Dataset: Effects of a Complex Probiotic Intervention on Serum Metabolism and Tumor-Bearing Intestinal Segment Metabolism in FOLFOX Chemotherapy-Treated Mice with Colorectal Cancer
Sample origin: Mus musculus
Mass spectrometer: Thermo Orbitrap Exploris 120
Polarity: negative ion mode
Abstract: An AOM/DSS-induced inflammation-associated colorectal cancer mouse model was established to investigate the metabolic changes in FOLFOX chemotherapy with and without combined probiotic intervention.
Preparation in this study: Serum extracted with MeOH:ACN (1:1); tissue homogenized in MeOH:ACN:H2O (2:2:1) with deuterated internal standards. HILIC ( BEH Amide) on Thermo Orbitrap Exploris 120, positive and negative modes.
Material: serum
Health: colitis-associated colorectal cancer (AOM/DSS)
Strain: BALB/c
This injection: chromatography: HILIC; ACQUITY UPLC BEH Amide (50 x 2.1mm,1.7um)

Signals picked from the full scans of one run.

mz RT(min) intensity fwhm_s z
467.300 2.13 9.1e4 3 -
116.928 2.13 8.8e4 19 -
871.687 2.13 8.7e4 8 -
122.024 2.13 8.2e4 10 -
223.797 2.13 8.0e4 9 -
329.247 2.13 5.9e4 11 -
223.027 2.13 5.4e4 16 -
177.956 2.13 5.2e4 5 -
143.034 2.13 4.8e4 5 -
249.078 2.14 9.6e5 4 1
171.027 2.14 6.8e5 8 -
346.077 2.14 4.5e5 2 -
381.098 2.14 3.1e5 2 -
136.891 2.14 1.7e5 16 -
227.128 2.14 1.2e5 3 -
142.050 2.14 1.1e5 7 -
635.281 2.14 5.0e4 10 -
628.381 2.15 1.1e6 3 1
151.061 2.15 5.0e5 5 -
601.345 2.15 3.5e5 3 -
619.456 2.15 3.3e5 9 1
574.326 2.15 2.8e5 3 -
248.081 2.15 2.5e5 3 -
816.573 2.15 1.8e5 8 1
241.092 2.15 1.0e5 4 -
581.363 2.15 7.0e4 5 -
133.031 2.15 6.3e4 8 -
189.034 2.15 6.3e4 3 -
603.349 2.15 5.9e4 3 -
231.035 2.15 5.3e4 6 -
173.081 2.15 3.6e4 9 -
516.271 2.16 1.1e6 3 1
296.072 2.16 3.1e5 4 -
158.060 2.16 2.4e5 8 -
281.175 2.16 2.0e5 4 -
222.076 2.16 1.7e5 3 -
624.350 2.16 1.6e5 3 -
131.071 2.16 1.6e5 3 -
269.054 2.16 1.5e5 3 -
112.051 2.16 1.4e5 59 -
225.926 2.16 1.0e5 16 -
413.289 2.16 6.6e4 56 -
146.024 2.16 6.2e4 14 -
220.178 2.16 5.2e4 17 -
872.692 2.16 4.7e4 5 -
319.226 2.16 4.4e4 17 -
157.086 2.16 4.0e4 11 -
658.334 2.16 3.9e4 3 -
155.009 2.18 1.1e6 3 -
111.019 2.18 7.5e5 3 -
594.339 2.18 5.5e5 3 1
239.986 2.18 5.3e5 3 -
216.980 2.18 4.8e5 3 -
844.604 2.18 1.1e5 8 -
97.040 2.18 8.5e4 8 -
171.102 2.18 7.0e4 44 -
92.927 2.18 6.9e4 11 -
199.169 2.18 6.2e4 8 -
597.313 2.18 6.0e4 4 -
643.087 2.18 4.6e4 6 -
198.907 2.18 3.9e4 14 -
250.144 2.18 3.4e4 14 -
223.133 2.18 3.4e4 12 -
159.029 2.18 3.2e4 14 -
283.190 2.19 9.2e5 5 1
445.076 2.19 5.3e5 3 1
215.053 2.19 4.8e5 2 -
231.027 2.19 1.7e5 2 -
508.072 2.19 1.5e5 3 -
311.185 2.19 1.1e5 6 -
165.836 2.19 8.6e4 13 -
184.061 2.19 7.5e4 4 -
135.031 2.19 6.3e4 4 -
165.040 2.19 4.1e4 6 -
171.831 2.19 4.0e4 9 -
197.117 2.19 3.5e4 5 -
141.016 2.20 1.5e6 8 -
156.990 2.20 4.4e5 8 -
600.350 2.20 3.3e5 3 -
407.279 2.20 3.0e5 4 1
147.066 2.20 2.2e5 3 -
573.314 2.20 2.0e5 4 -
241.118 2.20 1.5e5 4 -
245.083 2.20 1.4e5 3 -
105.044 2.20 1.4e5 4 -
546.295 2.20 1.1e5 4 -
163.839 2.20 1.0e5 13 -
186.087 2.20 1.0e5 7 -
231.067 2.20 9.4e4 4 -
160.061 2.20 6.8e4 4 -
221.799 2.20 5.6e4 10 -
604.287 2.20 4.4e4 6 -
245.894 2.20 4.1e4 13 -
130.992 2.20 3.2e4 4 -
249.987 2.20 2.8e4 11 -
496.303 2.21 9.7e5 3 1
189.040 2.21 7.8e5 3 -
106.041 2.21 2.2e5 8 -
287.057 2.21 2.0e5 3 -
596.354 2.21 1.5e5 3 1
133.050 2.21 5.1e4 6 -
219.018 2.21 3.3e4 4 -
246.991 2.22 1.2e6 3 -
255.159 2.22 8.4e5 4 1
302.054 2.22 2.7e5 4 -
257.175 2.22 2.5e5 4 -
556.323 2.22 2.0e5 4 -
415.196 2.22 1.8e5 3 -
277.110 2.22 1.4e5 3 -
634.334 2.22 1.4e5 4 -
182.988 2.22 4.3e4 39 -
110.024 2.22 3.9e4 12 -
251.201 2.22 2.6e4 4 -
165.076 2.24 1.1e5 3 -
173.025 2.24 9.0e4 14 -
157.011 2.24 6.6e4 5 -
100.022 2.24 6.0e4 4 -
135.920 2.24 5.7e4 8 -
144.012 2.24 4.3e4 4 -
671.463 2.24 3.8e4 4 -
206.974 2.24 2.1e4 5 -
263.113 2.25 1.2e6 3 1
540.329 2.25 1.2e5 5 1
117.055 2.25 9.5e4 6 -
142.975 2.25 5.5e4 6 -
248.132 2.25 4.2e4 7 -
289.036 2.25 3.2e4 4 -
327.217 2.25 2.9e4 4 -
231.943 2.25 2.1e4 7 -
215.072 2.26 1.6e6 3 -
73.029 2.26 9.6e5 3 -
214.076 2.26 3.1e5 2 -
284.124 2.26 1.7e5 3 -
468.272 2.26 1.4e5 3 -
188.971 2.26 7.4e4 4 -
187.027 2.26 6.4e4 3 -
207.050 2.26 3.9e4 4 -
332.108 2.26 3.4e4 3 -
182.929 2.26 3.0e4 6 -
212.111 2.26 2.6e4 20 -
327.252 2.26 2.2e4 4 -
228.204 2.26 2.1e4 19 -
306.057 2.27 1.2e6 4 1
242.077 2.27 8.9e5 4 1
328.039 2.27 4.7e5 4 1
202.986 2.27 2.0e5 6 -
299.076 2.27 1.6e5 2 -
153.030 2.27 1.2e5 4 -
568.360 2.27 1.1e5 4 1
158.118 2.27 1.0e5 4 -
301.020 2.27 9.5e4 4 -
288.082 2.27 8.4e4 3 -
278.054 2.27 7.0e4 4 -
189.112 2.27 6.5e4 4 -
169.833 2.27 6.1e4 14 -
532.266 2.27 5.8e4 4 -
187.009 2.27 5.7e4 5 -
302.098 2.27 5.7e4 3 -
183.040 2.27 5.3e4 3 -
564.328 2.27 5.2e4 4 -
171.946 2.27 4.8e4 7 -
305.073 2.27 3.2e4 3 -
132.900 2.27 2.9e4 12 -
619.287 2.27 2.8e4 5 -
130.014 2.27 2.7e4 10 -
216.055 2.27 2.4e4 3 -
269.066 2.28 4.5e5 3 -
127.001 2.28 1.9e5 6 -
253.144 2.28 1.6e5 6 -
188.092 2.28 1.1e5 3 -
344.012 2.28 1.0e5 4 -
610.334 2.28 9.9e4 2 -
225.185 2.28 3.1e4 10 -
219.844 2.28 2.7e4 3 -
115.076 2.28 2.6e4 10 -
224.004 2.28 2.6e4 20 -
593.440 2.28 2.4e4 7 -
331.032 2.28 2.2e4 8 -
209.948 2.29 6.2e5 12 1
697.354 2.29 1.1e5 4 1
257.102 2.29 7.1e4 4 -
249.185 2.29 6.8e4 4 -
393.263 2.29 4.9e4 7 -
217.877 2.29 4.7e4 7 -
320.097 2.29 4.3e4 4 -
255.046 2.29 4.3e4 29 -
172.830 2.29 4.2e4 8 -
167.836 2.29 3.7e4 10 -
261.097 2.29 3.5e4 5 -
213.882 2.29 2.8e4 17 -
282.178 2.29 2.1e4 10 -
190.858 2.31 1.1e5 12 -
271.191 2.31 1.1e5 7 -
346.139 2.31 7.3e4 3 -
192.855 2.31 6.4e4 11 -
385.185 2.31 5.4e4 4 -
399.164 2.31 5.2e4 7 -
222.951 2.31 4.0e4 26 -
253.020 2.31 3.0e4 20 -
595.287 2.31 2.4e4 5 -
557.222 2.31 2.3e4 4 -
869.672 2.31 2.1e4 3 -
556.360 2.32 1.8e5 3 -
357.213 2.32 1.4e5 4 -
307.154 2.33 1.8e5 5 1
843.656 2.33 1.1e5 3 -
263.164 2.33 1.1e5 5 -
309.170 2.33 5.2e4 7 -
265.180 2.33 3.7e4 3 -
245.083 2.33 3.3e4 6 -
220.064 2.33 3.0e4 3 -
265.074 2.33 3.0e4 6 -
293.092 2.33 2.6e4 3 -
308.088 2.33 2.1e4 12 -
216.980 2.34 3.0e5 5 -
137.024 2.34 7.5e4 5 -
194.045 2.34 6.1e4 4 -
357.134 2.34 5.8e4 4 -
274.104 2.34 5.6e4 9 -
185.118 2.34 2.3e4 18 -
230.996 2.36 1.9e6 4 1
277.072 2.36 2.8e5 10 1
252.978 2.36 9.1e4 4 -
309.100 2.36 8.4e4 3 -
353.929 2.36 7.7e4 4 -
268.952 2.36 6.8e4 4 -
337.955 2.36 4.8e4 3 -
241.143 2.36 3.1e4 5 -
869.608 2.36 2.4e4 5 -
846.617 2.36 2.3e4 8 -
371.133 2.36 2.1e4 4 -
269.175 2.37 4.6e5 5 1
267.159 2.37 1.1e5 5 -
223.169 2.37 8.0e4 5 -
276.076 2.37 6.9e4 11 -
227.103 2.37 5.0e4 4 -
345.136 2.37 4.3e4 3 -
172.097 2.37 2.4e4 4 -
555.152 2.37 2.3e4 4 -
388.194 2.38 7.9e4 4 -
186.076 2.38 3.2e4 10 -
257.175 2.40 3.5e5 6 1
432.184 2.40 9.6e4 4 -
662.329 2.40 7.2e4 4 -
642.360 2.40 5.7e4 3 -
530.278 2.40 3.9e4 3 -
325.201 2.40 2.6e4 5 -
141.016 2.41 1.6e6 7 -
364.212 2.41 8.4e4 3 -
295.154 2.41 7.2e4 4 -
220.082 2.41 3.4e4 8 -
224.802 2.41 3.3e4 19 -
244.896 2.41 3.0e4 18 -
283.077 2.42 1.1e6 6 1
188.082 2.42 7.3e5 5 1
242.051 2.42 5.5e5 9 1
638.329 2.42 8.2e4 3 -
251.078 2.42 7.5e4 5 -
101.060 2.42 3.9e4 6 -
215.032 2.43 9.2e5 7 1
256.058 2.43 3.9e5 4 1
192.958 2.43 3.2e4 21 -
285.093 2.44 1.9e5 4 -
525.033 2.44 1.7e5 3 1
197.807 2.44 1.0e5 5 -
258.074 2.44 9.2e4 4 -
262.013 2.44 7.2e4 4 -
195.810 2.44 7.1e4 6 -
236.078 2.44 6.9e4 4 -
349.001 2.44 5.7e4 3 -
222.097 2.44 4.4e4 4 -
309.170 2.44 4.0e4 4 -
412.182 2.44 3.8e4 4 -
315.070 2.44 3.6e4 5 -
175.097 2.44 3.3e4 4 -
663.229 2.44 2.9e4 3 -
265.180 2.44 2.1e4 4 -
643.287 2.46 4.0e5 3 -
134.865 2.46 2.1e5 12 -
261.087 2.46 1.2e5 3 -
136.862 2.46 1.0e5 15 -
384.184 2.46 7.5e4 3 -
163.840 2.46 7.2e4 6 -
165.837 2.46 6.7e4 6 -
144.102 2.46 5.3e4 4 -
367.104 2.46 5.1e4 8 -
300.066 2.46 3.3e4 11 -
299.073 2.46 2.8e4 4 -
223.019 2.46 2.6e4 12 -
480.118 2.46 2.5e4 4 -
103.035 2.47 9.2e5 9 -
253.092 2.47 6.7e5 4 1
130.050 2.47 4.8e5 4 -
193.071 2.47 3.4e5 4 1
132.867 2.47 2.5e5 32 -
622.302 2.47 1.7e5 3 -
229.048 2.47 8.6e4 3 -
291.088 2.47 7.8e4 3 -
170.833 2.47 6.3e4 10 -
336.071 2.47 5.8e4 3 -
202.108 2.47 4.9e4 3 -
117.055 2.47 4.4e4 8 -
240.046 2.47 3.0e4 12 -
228.062 2.47 3.0e4 3 -
249.096 2.47 3.0e4 10 -
642.289 2.48 9.1e4 4 -
168.836 2.48 4.1e4 12 -
270.108 2.48 3.5e4 3 -
491.336 2.48 3.5e4 7 -
211.170 2.48 3.1e4 6 -
126.905 2.48 2.8e4 22 -
116.972 2.48 2.6e4 21 -
429.081 2.49 2.7e5 3 -
261.006 2.49 4.6e4 4 -
595.287 2.50 1.6e6 2 1
647.318 2.52 1.1e5 4 -
544.266 2.52 8.6e4 4 1
568.266 2.52 4.6e4 7 -
237.097 2.52 3.2e4 3 -
643.287 2.53 1.5e6 3 1
212.023 2.53 1.3e5 4 -
359.150 2.53 1.0e5 3 -
299.185 2.53 6.8e4 3 -
401.180 2.53 5.5e4 6 -
158.938 2.53 4.4e4 18 -
84.990 2.53 2.4e4 4 -
207.004 2.53 2.4e4 20 -
109.040 2.54 7.1e5 21 1
341.082 2.54 6.8e5 10 1
701.289 2.54 5.7e5 3 -
704.264 2.54 4.3e5 3 -
327.216 2.54 3.8e5 4 1
112.985 2.54 3.2e5 33 -
717.263 2.54 3.2e5 3 -
123.902 2.54 3.2e5 28 -
106.041 2.54 3.2e5 27 1
358.168 2.54 3.1e5 4 -
720.238 2.54 2.4e5 3 -
165.005 2.54 2.2e5 4 -
139.026 2.54 2.1e5 3 -
326.089 2.54 1.9e5 5 1
314.064 2.54 1.7e5 13 -
194.905 2.54 1.6e5 4 -
140.010 2.54 1.6e5 3 -
267.993 2.54 1.6e5 5 -
204.029 2.54 1.5e5 5 -
677.246 2.54 1.4e5 2 -
96.020 2.54 1.2e5 3 -
95.025 2.54 1.2e5 34 -
184.012 2.54 1.1e5 3 -
623.307 2.54 1.0e5 3 -
145.014 2.54 8.7e4 11 -
160.040 2.54 8.7e4 5 -
229.064 2.54 8.2e4 7 -
300.951 2.54 8.0e4 4 -
97.004 2.54 7.4e4 3 -
200.042 2.54 6.9e4 6 -
316.061 2.54 6.6e4 8 -
127.897 2.54 6.1e4 13 -
703.297 2.54 5.5e4 2 -
356.170 2.54 5.5e4 24 -
390.212 2.54 5.4e4 2 -
260.077 2.54 5.3e4 13 -
157.036 2.54 5.1e4 6 -
399.165 2.54 5.0e4 3 -
90.009 2.54 4.2e4 10 -
220.031 2.54 4.2e4 4 -
404.994 2.54 4.1e4 3 -
158.020 2.54 3.9e4 4 -
469.159 2.54 3.9e4 3 -
264.021 2.54 3.8e4 5 -
283.966 2.54 3.6e4 4 -
127.026 2.54 3.4e4 4 -
203.988 2.54 3.1e4 23 -
111.000 2.54 3.0e4 6 -
81.045 2.54 2.7e4 11 -
213.185 2.54 2.7e4 15 -
236.952 2.54 2.6e4 7 -
205.028 2.54 2.4e4 16 -
236.991 2.54 2.3e4 14 -
195.905 2.54 2.2e4 9 -
163.061 2.54 2.2e4 12 -
75.008 2.55 3.1e5 8 -
173.026 2.55 3.0e5 3 -
172.029 2.55 8.3e4 3 -
297.170 2.55 5.5e4 4 -
235.952 2.55 3.5e4 8 -
437.289 2.55 3.2e4 10 -
157.994 2.55 2.9e4 19 -
242.014 2.55 2.7e4 18 -
215.082 2.57 4.9e5 4 1
159.010 2.57 1.0e5 3 -
171.138 2.57 2.6e4 19 -
206.045 2.57 2.3e4 7 -
148.970 2.58 5.3e4 27 -
309.057 2.58 4.4e4 6 -
402.088 2.58 3.7e4 4 -
260.088 2.58 3.6e4 5 -
167.931 2.58 2.7e4 15 -
124.984 2.58 2.5e4 3 -
